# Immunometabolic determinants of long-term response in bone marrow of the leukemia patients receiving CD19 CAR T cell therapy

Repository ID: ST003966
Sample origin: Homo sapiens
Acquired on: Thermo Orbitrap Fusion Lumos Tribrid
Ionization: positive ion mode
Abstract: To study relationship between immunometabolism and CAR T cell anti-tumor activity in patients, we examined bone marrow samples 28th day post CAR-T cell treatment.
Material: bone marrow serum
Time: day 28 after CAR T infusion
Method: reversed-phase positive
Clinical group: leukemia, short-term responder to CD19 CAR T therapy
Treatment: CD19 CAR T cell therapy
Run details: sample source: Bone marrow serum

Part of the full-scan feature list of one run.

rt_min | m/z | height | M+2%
10.57 | 756.183 | 9.3e5 | -
10.57 | 734.305 | 8.7e5 | -
10.57 | 442.389 | 8.1e5 | -
10.58 | 178.289 | 4.3e6 | -
10.58 | 637.468 | 2.2e6 | -
10.58 | 710.516 | 1.5e6 | -
10.58 | 424.364 | 1.4e6 | -
10.58 | 741.508 | 1.4e6 | -
10.58 | 702.483 | 1.3e6 | -
10.58 | 734.107 | 1.1e6 | -
10.58 | 839.574 | 9.9e5 | -
10.58 | 851.575 | 9.8e5 | -
10.58 | 770.532 | 9.1e5 | -
10.58 | 801.148 | 8.6e5 | -
10.58 | 762.924 | 8.2e5 | -
10.59 | 783.572 | 1.9e6 | -
10.59 | 166.989 | 1.7e6 | -
10.59 | 311.162 | 1.6e6 | -
10.59 | 685.471 | 1.0e6 | -
10.59 | 772.332 | 9.6e5 | -
10.59 | 101.010 | 8.6e5 | -
10.60 | 722.500 | 1.7e6 | -
10.60 | 508.340 | 1.7e6 | -
10.60 | 702.316 | 1.6e6 | -
10.60 | 711.746 | 1.1e6 | -
10.60 | 333.914 | 1.1e6 | -
10.61 | 464.313 | 2.2e6 | -
10.61 | 112.519 | 1.4e6 | -
10.61 | 293.886 | 1.4e6 | -
10.61 | 696.083 | 1.2e6 | -
10.61 | 725.100 | 1.2e6 | -
10.61 | 350.290 | 1.1e6 | -
10.61 | 740.509 | 8.3e5 | -
10.62 | 208.015 | 1.5e6 | -
10.62 | 711.017 | 1.4e6 | -
10.62 | 542.408 | 1.2e6 | -
10.62 | 807.053 | 1.1e6 | -
10.62 | 678.270 | 1.0e6 | -
10.62 | 761.019 | 8.3e5 | -
10.63 | 144.982 | 5.2e6 | -
10.63 | 734.504 | 1.6e6 | -
10.63 | 615.455 | 1.6e6 | -
10.63 | 292.888 | 1.5e6 | -
10.63 | 727.001 | 1.4e6 | -
10.63 | 742.711 | 1.4e6 | -
10.63 | 501.394 | 1.4e6 | -
10.63 | 713.492 | 1.3e6 | -
10.63 | 749.507 | 1.2e6 | -
10.63 | 832.577 | 1.2e6 | -
10.63 | 709.822 | 1.0e6 | -
10.63 | 702.562 | 8.7e5 | -
10.64 | 775.531 | 2.0e6 | -
10.64 | 512.415 | 1.5e6 | -
10.64 | 725.500 | 1.5e6 | -
10.64 | 712.491 | 1.3e6 | -
10.64 | 744.513 | 1.1e6 | -
10.64 | 754.318 | 1.1e6 | -
10.64 | 692.476 | 9.3e5 | -
10.64 | 751.014 | 9.1e5 | -
10.65 | 758.686 | 1.3e6 | -
10.65 | 716.492 | 1.3e6 | -
10.65 | 695.146 | 9.3e5 | -
10.66 | 707.490 | 2.0e6 | -
10.66 | 719.496 | 1.8e6 | -
10.66 | 733.907 | 1.8e6 | -
10.66 | 766.530 | 1.4e6 | -
10.66 | 741.341 | 1.1e6 | -
10.66 | 704.820 | 9.1e5 | -
10.67 | 821.564 | 1.4e6 | -
10.67 | 698.481 | 1.4e6 | -
10.67 | 745.715 | 1.3e6 | -
10.67 | 743.508 | 1.1e6 | -
10.67 | 688.503 | 1.0e6 | -
10.67 | 736.710 | 9.3e5 | -
10.67 | 759.522 | 8.9e5 | -
10.67 | 687.476 | 8.6e5 | -
10.67 | 850.583 | 8.4e5 | -
10.67 | 680.806 | 8.1e5 | -
10.68 | 698.885 | 1.4e6 | -
10.68 | 380.337 | 9.9e5 | -
10.68 | 669.666 | 9.9e5 | -
10.68 | 679.449 | 9.7e5 | -
10.68 | 843.577 | 9.4e5 | -
10.68 | 768.361 | 9.3e5 | -
10.69 | 319.284 | 3.4e6 | -
10.69 | 792.544 | 2.7e6 | -
10.69 | 371.101 | 2.1e6 | -
10.69 | 336.311 | 2.1e6 | -
10.69 | 364.342 | 2.0e6 | -
10.69 | 463.131 | 1.9e6 | -
10.69 | 223.064 | 1.9e6 | -
10.69 | 165.991 | 1.6e6 | -
10.69 | 389.341 | 1.5e6 | -
10.69 | 131.534 | 1.5e6 | -
10.69 | 726.506 | 1.4e6 | -
10.69 | 716.296 | 1.4e6 | -
10.69 | 297.083 | 1.4e6 | -
10.69 | 341.266 | 1.3e6 | -
10.69 | 795.345 | 1.2e6 | -
10.69 | 783.738 | 1.2e6 | -
10.69 | 784.534 | 1.0e6 | -
10.69 | 112.519 | 9.8e5 | -
10.69 | 145.954 | 8.6e5 | -
10.69 | 336.150 | 5.0e6 | -
10.69 | 467.373 | 2.9e6 | -
10.69 | 337.147 | 2.6e6 | -
10.69 | 736.507 | 2.2e6 | 44
10.69 | 570.355 | 2.1e6 | -
10.69 | 449.362 | 1.8e6 | -
10.69 | 526.105 | 1.5e6 | -
10.69 | 525.107 | 1.4e6 | -
10.69 | 489.355 | 1.4e6 | -
10.69 | 833.371 | 1.3e6 | -
10.69 | 704.486 | 1.2e6 | -
10.69 | 431.352 | 1.2e6 | -
10.69 | 687.975 | 8.9e5 | -
10.69 | 784.792 | 8.3e5 | -
10.70 | 719.098 | 1.5e6 | -
10.70 | 774.734 | 1.4e6 | -
10.70 | 726.666 | 1.1e6 | -
10.70 | 768.191 | 1.0e6 | -
10.71 | 178.288 | 2.9e6 | -
10.71 | 737.110 | 9.8e5 | -
10.72 | 726.832 | 1.5e6 | -
10.72 | 757.523 | 1.1e6 | -
10.72 | 707.690 | 1.1e6 | -
10.72 | 704.986 | 1.0e6 | -
10.73 | 753.517 | 2.3e6 | -
10.73 | 766.329 | 1.7e6 | -
10.73 | 721.997 | 1.4e6 | -
10.73 | 777.291 | 9.7e5 | -
10.73 | 690.080 | 9.5e5 | -
10.73 | 752.023 | 9.1e5 | -
10.74 | 770.360 | 1.6e6 | -
10.74 | 715.250 | 1.4e6 | -
10.74 | 745.314 | 1.1e6 | -
10.74 | 696.480 | 1.1e6 | -
10.74 | 777.866 | 1.0e6 | -
10.74 | 799.053 | 8.6e5 | -
10.74 | 593.442 | 8.4e5 | -
10.74 | 783.738 | 8.3e5 | -
10.75 | 124.087 | 4.2e6 | -
10.75 | 748.718 | 1.8e6 | -
10.75 | 728.303 | 1.6e6 | -
10.75 | 733.506 | 1.2e6 | -
10.75 | 702.535 | 1.1e6 | -
10.75 | 721.830 | 1.1e6 | -
10.75 | 773.786 | 1.0e6 | -
10.75 | 665.459 | 8.7e5 | -
10.75 | 769.130 | 8.4e5 | -
10.76 | 763.526 | 2.6e6 | -
10.76 | 757.322 | 1.7e6 | -
10.76 | 766.529 | 1.7e6 | -
10.76 | 799.552 | 1.6e6 | -
10.76 | 730.505 | 1.6e6 | -
10.76 | 352.321 | 1.6e6 | -
10.76 | 760.523 | 1.6e6 | -
10.76 | 711.993 | 1.5e6 | -
10.76 | 112.519 | 1.5e6 | -
10.76 | 736.673 | 1.4e6 | -
10.76 | 727.904 | 1.3e6 | -
10.76 | 765.928 | 1.2e6 | -
10.76 | 704.820 | 1.1e6 | -
10.76 | 715.498 | 1.1e6 | -
10.76 | 894.611 | 1.0e6 | -
10.76 | 842.577 | 9.3e5 | -
10.76 | 285.095 | 8.9e5 | -
10.77 | 178.290 | 2.6e6 | -
10.77 | 749.508 | 1.8e6 | -
10.77 | 743.844 | 1.7e6 | -
10.77 | 728.105 | 1.5e6 | -
10.77 | 758.520 | 1.4e6 | -
10.77 | 697.481 | 1.4e6 | -
10.77 | 689.879 | 1.3e6 | -
10.77 | 719.299 | 1.3e6 | -
10.77 | 766.128 | 1.3e6 | -
10.77 | 690.478 | 1.3e6 | -
10.77 | 739.176 | 1.3e6 | -
10.77 | 729.503 | 1.3e6 | -
10.77 | 751.773 | 1.2e6 | -
10.77 | 699.086 | 1.2e6 | -
10.77 | 660.459 | 1.1e6 | -
10.77 | 700.486 | 1.1e6 | -
10.77 | 831.567 | 1.1e6 | -
10.77 | 753.851 | 1.0e6 | -
10.77 | 783.535 | 1.0e6 | -
10.77 | 768.359 | 1.0e6 | -
10.77 | 795.146 | 1.0e6 | -
10.77 | 762.925 | 9.3e5 | -
10.78 | 263.237 | 3.3e6 | -
10.78 | 206.605 | 3.3e6 | -
10.78 | 614.484 | 3.1e6 | -
10.78 | 746.512 | 1.9e6 | -
10.78 | 739.712 | 1.8e6 | -
10.78 | 787.539 | 1.7e6 | -
10.78 | 836.572 | 1.5e6 | -
10.78 | 824.365 | 1.3e6 | -
10.78 | 777.936 | 1.3e6 | -
10.78 | 812.758 | 1.1e6 | -
10.78 | 778.138 | 1.0e6 | -
10.78 | 743.678 | 1.0e6 | -
10.78 | 101.011 | 9.9e5 | -
10.78 | 835.827 | 9.8e5 | -
10.78 | 153.091 | 9.4e5 | -
10.79 | 570.457 | 3.5e6 | -
10.79 | 206.106 | 2.6e6 | -
10.79 | 824.566 | 2.0e6 | -
10.79 | 658.510 | 1.8e6 | -
10.79 | 795.547 | 1.8e6 | -
10.79 | 763.026 | 1.6e6 | -
10.79 | 804.153 | 1.4e6 | -
10.79 | 689.978 | 1.3e6 | -
10.79 | 689.679 | 9.7e5 | -
10.79 | 809.758 | 8.6e5 | -
10.79 | 404.228 | 8.5e5 | -
10.80 | 386.165 | 2.6e6 | -
10.80 | 385.167 | 2.1e6 | -
10.80 | 730.706 | 2.1e6 | -
10.80 | 778.534 | 1.9e6 | -
10.80 | 786.541 | 1.7e6 | -
10.80 | 770.696 | 1.7e6 | -
10.80 | 777.736 | 1.6e6 | -
10.80 | 824.766 | 1.6e6 | -
10.80 | 786.342 | 1.5e6 | -
10.80 | 672.467 | 1.4e6 | -
10.80 | 701.688 | 1.2e6 | -
10.80 | 748.920 | 1.2e6 | -
10.80 | 802.549 | 1.1e6 | -
10.80 | 603.274 | 9.0e5 | -
10.80 | 690.144 | 8.8e5 | -
10.80 | 785.370 | 8.5e5 | -
10.81 | 526.431 | 4.7e6 | -
10.81 | 815.761 | 1.7e6 | -
10.81 | 753.350 | 1.4e6 | -
10.81 | 761.022 | 1.3e6 | -
10.81 | 725.498 | 1.1e6 | -
10.81 | 717.524 | 1.0e6 | -
10.81 | 816.559 | 9.4e5 | -
10.81 | 697.980 | 9.3e5 | -
10.81 | 883.607 | 9.2e5 | -
10.81 | 682.972 | 8.9e5 | -
10.81 | 826.564 | 8.7e5 | -
10.82 | 268.246 | 2.9e6 | -
10.82 | 710.493 | 2.1e6 | -
10.82 | 763.191 | 1.7e6 | -
10.82 | 798.150 | 1.6e6 | -
10.82 | 672.269 | 1.5e6 | -
10.82 | 302.141 | 1.3e6 | -
10.82 | 694.475 | 1.3e6 | -
10.82 | 301.641 | 1.2e6 | -
10.82 | 714.660 | 1.2e6 | -
10.82 | 673.463 | 1.1e6 | -
10.82 | 687.474 | 9.4e5 | -
10.82 | 883.003 | 9.0e5 | -
10.82 | 788.799 | 8.5e5 | -
10.83 | 682.363 | 5.5e6 | -
10.83 | 654.332 | 4.0e6 | -
10.83 | 797.949 | 1.5e6 | -
10.83 | 740.767 | 1.4e6 | -
10.83 | 739.913 | 1.3e6 | -
10.83 | 701.889 | 1.2e6 | -
10.83 | 778.035 | 1.1e6 | -
10.83 | 770.530 | 1.1e6 | -
10.83 | 659.285 | 1.0e6 | -
10.83 | 334.186 | 8.2e5 | -
10.84 | 482.405 | 4.3e6 | -
10.84 | 367.189 | 3.9e6 | -
10.84 | 438.379 | 3.8e6 | -
10.84 | 701.487 | 1.8e6 | -
10.84 | 760.126 | 1.7e6 | -
10.84 | 729.002 | 1.7e6 | -
10.84 | 699.985 | 1.5e6 | -
10.84 | 757.123 | 1.5e6 | -
10.84 | 746.180 | 1.4e6 | -
10.84 | 780.201 | 1.2e6 | -
10.84 | 517.116 | 1.2e6 | -
10.84 | 706.988 | 1.1e6 | -
10.84 | 668.130 | 1.1e6 | -
10.84 | 700.319 | 9.4e5 | -
10.84 | 738.674 | 9.1e5 | -
10.84 | 654.658 | 9.1e5 | -
10.84 | 462.306 | 9.1e5 | -
10.85 | 178.287 | 4.3e6 | -
10.85 | 741.177 | 1.7e6 | -
10.85 | 741.013 | 1.5e6 | -
10.85 | 748.316 | 1.5e6 | -
10.85 | 698.483 | 1.5e6 | -
10.85 | 729.170 | 1.3e6 | -
10.85 | 708.511 | 1.2e6 | -
10.85 | 740.309 | 1.2e6 | -
10.85 | 186.987 | 1.1e6 | -
10.85 | 755.854 | 2.5e6 | -
10.85 | 491.373 | 1.2e6 | -
10.85 | 682.476 | 1.2e6 | -
10.85 | 769.132 | 1.0e6 | -
10.85 | 714.326 | 1.0e6 | -
10.85 | 777.292 | 9.4e5 | -
10.85 | 817.061 | 8.9e5 | -
10.86 | 760.326 | 2.0e6 | -
10.86 | 565.566 | 1.9e6 | -
10.86 | 738.842 | 1.8e6 | -
10.86 | 714.492 | 1.7e6 | -
10.86 | 739.509 | 1.7e6 | -
10.86 | 794.947 | 1.6e6 | -
10.86 | 719.000 | 1.6e6 | -
10.86 | 696.479 | 1.4e6 | -
10.86 | 693.084 | 1.4e6 | -
10.86 | 894.612 | 1.3e6 | -
10.86 | 699.481 | 1.2e6 | -
10.86 | 780.036 | 1.2e6 | -
10.86 | 795.046 | 1.2e6 | -
10.86 | 766.031 | 1.2e6 | -
10.86 | 785.542 | 1.1e6 | -
10.86 | 722.301 | 1.1e6 | -
10.86 | 379.321 | 1.1e6 | -
10.86 | 692.145 | 9.9e5 | -
10.86 | 777.336 | 9.5e5 | -
10.86 | 684.279 | 8.8e5 | -
10.86 | 844.576 | 8.7e5 | -
10.87 | 748.517 | 3.7e6 | -
10.87 | 427.303 | 2.5e6 | -
10.87 | 759.925 | 2.5e6 | -
10.87 | 751.521 | 2.2e6 | -
10.87 | 771.532 | 2.2e6 | -
10.87 | 789.345 | 1.9e6 | -
10.87 | 675.469 | 1.8e6 | -
10.87 | 724.167 | 1.8e6 | -
10.87 | 768.730 | 1.7e6 | -
10.87 | 350.326 | 1.6e6 | -
10.87 | 768.931 | 1.6e6 | -
10.87 | 741.512 | 1.5e6 | -
10.87 | 818.765 | 1.5e6 | -
10.87 | 748.117 | 1.4e6 | -
10.87 | 827.369 | 1.4e6 | -
10.87 | 387.310 | 1.4e6 | -
10.87 | 759.725 | 1.4e6 | -
10.87 | 422.384 | 1.3e6 | -
10.87 | 707.322 | 1.2e6 | -
10.87 | 721.700 | 1.1e6 | -
10.87 | 763.852 | 1.0e6 | -
10.87 | 667.966 | 8.7e5 | -
10.88 | 777.537 | 2.6e6 | -
10.88 | 730.908 | 2.4e6 | -
10.88 | 394.353 | 2.4e6 | -
10.88 | 743.510 | 2.1e6 | -
10.88 | 766.531 | 1.8e6 | -
10.88 | 780.338 | 1.8e6 | -
10.88 | 806.755 | 1.7e6 | -
10.88 | 789.144 | 1.7e6 | -
10.88 | 839.579 | 1.7e6 | -
10.88 | 721.901 | 1.6e6 | -
10.88 | 753.184 | 1.5e6 | -
10.88 | 853.585 | 1.5e6 | -
10.88 | 835.973 | 1.4e6 | -
10.88 | 819.557 | 1.3e6 | -
10.88 | 861.592 | 1.2e6 | -
10.88 | 704.692 | 1.2e6 | -
10.88 | 326.306 | 1.1e6 | -
10.88 | 827.169 | 1.0e6 | -
10.88 | 853.784 | 9.9e5 | -
10.88 | 739.311 | 9.8e5 | -
10.88 | 377.166 | 9.3e5 | -
10.88 | 871.595 | 8.5e5 | -
10.88 | 789.747 | 8.1e5 | -
10.89 | 756.020 | 1.5e6 | -
10.89 | 716.662 | 1.4e6 | -
10.89 | 723.493 | 1.2e6 | -
10.89 | 813.560 | 1.0e6 | -
10.89 | 704.291 | 9.4e5 | -
10.89 | 378.358 | 8.8e5 | -
10.90 | 771.735 | 1.7e6 | -
10.90 | 847.782 | 1.3e6 | -
10.90 | 725.499 | 1.3e6 | -
10.90 | 807.156 | 1.1e6 | -
10.90 | 857.586 | 1.1e6 | -
10.90 | 705.482 | 9.3e5 | -
10.90 | 119.086 | 8.9e5 | -
10.91 | 713.296 | 1.9e6 | -
10.91 | 896.463 | 1.7e6 | -
10.91 | 713.496 | 1.6e6 | -
10.91 | 502.105 | 1.5e6 | -
10.91 | 741.345 | 1.3e6 | -
10.91 | 882.602 | 1.3e6 | -
10.91 | 794.542 | 1.2e6 | -
10.91 | 709.489 | 1.2e6 | -
10.91 | 815.361 | 1.2e6 | -
10.91 | 772.698 | 1.2e6 | -
10.91 | 388.233 | 1.2e6 | -
10.91 | 101.011 | 9.4e5 | -
10.91 | 185.989 | 8.6e5 | -
10.92 | 361.167 | 5.0e6 | -
10.92 | 535.398 | 4.1e6 | -
10.92 | 668.299 | 2.7e6 | -
10.92 | 354.174 | 2.2e6 | -
10.92 | 669.299 | 2.0e6 | -
10.92 | 501.107 | 1.8e6 | -
10.92 | 568.337 | 1.4e6 | -
10.92 | 363.163 | 1.4e6 | -
10.92 | 670.299 | 1.4e6 | -
10.92 | 836.074 | 1.2e6 | -
